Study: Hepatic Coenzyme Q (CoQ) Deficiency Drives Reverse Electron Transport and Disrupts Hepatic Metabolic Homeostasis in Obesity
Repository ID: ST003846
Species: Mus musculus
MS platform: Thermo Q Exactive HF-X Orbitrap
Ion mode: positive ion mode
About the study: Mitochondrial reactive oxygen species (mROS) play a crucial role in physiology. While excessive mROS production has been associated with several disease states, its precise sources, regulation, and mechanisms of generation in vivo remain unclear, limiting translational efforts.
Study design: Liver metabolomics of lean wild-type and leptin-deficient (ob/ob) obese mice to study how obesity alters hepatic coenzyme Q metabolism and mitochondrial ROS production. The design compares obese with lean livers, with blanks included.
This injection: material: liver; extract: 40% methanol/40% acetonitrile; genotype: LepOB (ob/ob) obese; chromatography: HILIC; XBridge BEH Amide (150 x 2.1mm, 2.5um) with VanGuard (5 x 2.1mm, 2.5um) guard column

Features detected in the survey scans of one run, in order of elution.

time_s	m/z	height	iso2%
448	277.084	3.9e4	-
448	336.049	3.6e4	-
448	361.058	3.2e4	-
448	408.965	2.7e4	-
448	161.130	2.7e4	-
448	179.126	2.4e4	-
448	408.038	2.3e4	-
448	253.239	2.2e4	-
448	399.347	1.6e4	-
450	297.069	1.2e5	-
450	247.129	4.4e4	-
450	342.067	2.5e4	-
450	227.176	1.5e4	-
451	407.117	2.3e4	-
451	241.030	2.1e4	-
451	622.208	1.8e4	-
451	324.147	1.7e4	-
451	181.008	1.4e4	-
452	190.119	2.5e4	-
453	274.941	1.2e5	-
453	233.150	8.1e4	-
453	252.993	3.2e4	-
453	296.957	2.0e4	-
453	88.040	1.9e4	-
453	252.123	1.7e4	-
453	255.978	1.4e4	-
455	106.050	1.7e5	-
455	150.014	5.6e4	-
455	274.975	2.9e4	-
455	402.883	1.5e4	-
455	232.170	1.5e4	-
456	130.159	8.6e4	-
456	185.033	4.1e4	-
456	220.106	3.9e4	-
456	197.165	2.8e4	-
456	206.118	2.3e4	-
456	212.936	1.4e4	-
458	198.124	1.7e5	-
458	144.950	5.2e4	-
458	154.134	4.6e4	-
458	250.892	1.9e4	-
458	308.886	1.8e4	-
459	318.900	2.5e4	-
459	374.858	1.9e4	-
459	329.006	1.4e4	-
460	368.946	1.5e4	-
462	276.144	1.7e5	-
462	130.087	5.7e4	-
462	304.139	3.5e4	-
462	278.908	1.4e4	-
463	145.015	2.5e4	-
463	397.124	1.6e4	-
465	120.066	4.0e4	-
465	407.111	3.2e4	-
465	315.985	1.6e4	-
465	189.087	1.6e4	-
466	430.162	5.3e4	-
466	281.048	4.7e4	-
466	290.160	3.9e4	-
466	195.003	3.8e4	-
466	220.956	3.4e4	-
466	176.993	2.8e4	-
466	250.941	2.7e4	-
466	275.992	2.6e4	-
466	314.031	2.4e4	-
466	330.098	1.7e4	-
466	336.013	1.7e4	-
466	282.009	1.7e4	-
466	287.092	1.4e4	-
466	98.985	1.4e4	-
466	292.127	1.4e4	-
467	386.124	3.9e4	-
467	302.160	3.0e4	-
467	378.151	2.8e4	-
467	254.010	2.5e4	-
467	325.113	2.3e4	-
467	400.036	2.2e4	-
467	360.128	1.9e4	-
467	501.199	1.7e4	-
467	315.087	1.6e4	-
467	457.161	1.6e4	-
467	276.961	1.5e4	-
469	212.053	1.4e5	-
469	239.014	1.2e5	-
469	190.071	8.0e4	-
469	360.150	6.3e4	-
469	381.079	5.5e4	-
469	172.061	3.7e4	-
469	293.084	3.6e4	-
469	288.144	2.2e4	-
469	379.022	2.0e4	-
470	348.086	2.4e4	-
470	204.123	1.6e4	-
470	369.213	1.5e4	-
472	218.955	1.9e4	-
472	186.185	1.4e4	-
473	238.984	3.4e4	-
473	260.966	2.7e4	-
473	346.970	2.7e4	-
473	324.920	2.7e4	-
